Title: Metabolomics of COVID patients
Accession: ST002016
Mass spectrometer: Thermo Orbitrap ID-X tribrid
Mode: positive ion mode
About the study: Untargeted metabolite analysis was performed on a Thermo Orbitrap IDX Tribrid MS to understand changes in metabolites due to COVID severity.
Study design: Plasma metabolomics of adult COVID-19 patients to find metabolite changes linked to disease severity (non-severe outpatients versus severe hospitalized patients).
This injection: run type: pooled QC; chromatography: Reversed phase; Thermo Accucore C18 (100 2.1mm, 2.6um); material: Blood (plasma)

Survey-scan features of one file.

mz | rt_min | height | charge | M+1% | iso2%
250.1802 | 6.11 | 1.8e6 | 1 | 16 | -
265.7055 | 6.11 | 1.9e5 | - | - | -
102.0552 | 6.12 | 1.8e6 | - | - | -
166.0261 | 6.12 | 1.7e6 | - | - | -
377.1091 | 6.12 | 1.5e6 | 1 | 15 | -
312.0650 | 6.12 | 7.6e5 | 1 | 12 | -
263.1028 | 6.12 | 1.7e5 | - | - | -
266.1652 | 6.14 | 6.7e5 | - | - | -
265.2036 | 6.14 | 3.7e5 | - | - | -
235.0796 | 6.14 | 1.6e5 | - | - | -
215.1255 | 6.16 | 2.4e5 | - | - | -
393.1068 | 6.17 | 1.9e5 | - | - | -
272.1857 | 6.17 | 1.7e5 | - | - | -
355.1599 | 6.18 | 1.1e6 | 1 | 17 | -
235.1034 | 6.18 | 1.8e5 | - | - | -
400.2179 | 6.18 | 1.6e5 | - | - | -
293.1078 | 6.19 | 1.1e6 | - | - | -
197.0570 | 6.19 | 3.5e5 | - | - | -
393.1157 | 6.20 | 3.6e5 | - | - | -
246.1238 | 6.20 | 2.0e5 | - | - | -
235.0854 | 6.21 | 7.7e5 | - | - | -
262.1188 | 6.21 | 1.5e5 | - | - | -
351.0130 | 6.22 | 6.0e5 | - | - | -
217.0384 | 6.22 | 2.9e5 | - | - | -
87.0807 | 6.22 | 2.5e5 | - | - | -
146.0601 | 6.23 | 9.1e5 | 1 | 9 | -
156.1019 | 6.23 | 4.3e5 | - | - | -
569.2416 | 6.23 | 2.1e5 | 1 | 46 | -
334.1399 | 6.23 | 1.9e5 | - | - | -
139.0754 | 6.24 | 1.7e5 | - | - | -
235.0771 | 6.25 | 1.5e5 | - | - | -
130.0864 | 6.26 | 7.4e5 | - | - | -
198.0737 | 6.26 | 2.4e5 | - | - | -
160.0605 | 6.27 | 1.8e6 | - | - | -
475.2601 | 6.27 | 1.8e5 | - | - | -
173.5359 | 6.27 | 1.6e5 | - | - | -
101.0086 | 6.30 | 7.5e5 | - | - | -
475.0098 | 6.30 | 2.5e5 | - | - | -
102.0551 | 6.31 | 1.7e6 | 1 | 4 | -
201.0771 | 6.31 | 1.6e5 | - | - | -
293.1077 | 6.32 | 1.0e6 | - | - | -
293.1159 | 6.32 | 1.9e5 | - | - | -
143.0816 | 6.33 | 8.5e5 | 1 | 8 | -
276.1266 | 6.33 | 2.7e5 | - | - | -
315.0678 | 6.33 | 1.8e5 | - | - | -
194.0812 | 6.34 | 3.3e5 | - | - | -
160.0605 | 6.35 | 1.8e6 | - | - | -
162.9914 | 6.35 | 2.0e5 | - | - | -
177.0903 | 6.35 | 1.8e5 | - | - | -
293.0892 | 6.36 | 1.0e6 | - | - | -
195.0877 | 6.36 | 1.8e5 | - | - | -
159.0764 | 6.37 | 1.1e6 | 1 | 8 | -
441.1821 | 6.37 | 1.6e5 | - | - | -
313.1330 | 6.39 | 2.6e5 | - | - | -
276.0415 | 6.40 | 1.3e6 | 1 | 12 | -
264.1959 | 6.40 | 1.2e6 | 1 | 18 | -
156.0113 | 6.40 | 3.8e5 | - | - | -
255.0594 | 6.40 | 3.0e5 | - | - | -
171.5252 | 6.40 | 2.4e5 | - | - | -
131.0816 | 6.41 | 7.3e5 | - | - | -
255.0565 | 6.41 | 6.8e5 | - | - | -
338.0120 | 6.41 | 2.4e5 | - | - | -
299.1172 | 6.41 | 1.8e5 | - | - | -
332.2069 | 6.42 | 2.3e5 | - | - | -
180.5304 | 6.42 | 1.8e5 | - | - | -
280.1626 | 6.42 | 1.7e5 | - | - | -
70.9807 | 6.43 | 5.4e5 | - | - | -
271.1290 | 6.43 | 1.9e5 | - | - | -
175.5330 | 6.43 | 1.8e5 | - | - | -
153.0546 | 6.44 | 4.4e5 | - | - | -
319.1728 | 6.44 | 2.2e5 | - | - | -
235.0853 | 6.46 | 7.3e5 | - | - | -
149.0233 | 6.46 | 6.4e5 | - | - | -
205.0909 | 6.47 | 6.8e5 | - | - | -
416.2854 | 6.47 | 1.9e5 | - | - | -
198.1277 | 6.47 | 6.5e5 | 1 | 17 | -
409.1834 | 6.47 | 4.1e5 | 1 | 27 | -
235.1006 | 6.48 | 8.8e5 | - | - | -
235.1057 | 6.48 | 2.2e5 | - | - | -
251.1026 | 6.48 | 1.7e5 | - | - | -
205.5926 | 6.49 | 1.6e5 | - | - | -
284.1858 | 6.50 | 4.4e5 | 1 | 15 | -
444.2227 | 6.50 | 3.1e5 | - | - | -
266.1023 | 6.50 | 1.8e5 | - | - | -
182.0812 | 6.50 | 1.6e5 | - | - | -
160.0604 | 6.51 | 1.6e6 | - | - | -
176.0554 | 6.51 | 3.8e5 | - | - | -
333.1521 | 6.51 | 3.4e5 | - | - | -
173.5359 | 6.51 | 1.6e5 | - | - | -
414.8752 | 6.52 | 1.6e5 | - | - | -
385.2067 | 6.53 | 1.2e6 | 1 | 24 | -
423.1626 | 6.54 | 2.0e5 | - | - | -
293.1167 | 6.54 | 1.5e5 | - | - | -
212.0805 | 6.55 | 3.5e5 | 2 | 30 | -
101.0086 | 6.56 | 7.3e5 | - | - | -
235.1031 | 6.57 | 3.6e5 | - | - | -
293.1079 | 6.58 | 1.0e6 | - | - | -
235.0995 | 6.58 | 9.5e5 | - | - | -
369.0246 | 6.58 | 1.7e5 | - | - | -
217.1210 | 6.58 | 1.6e5 | - | - | -
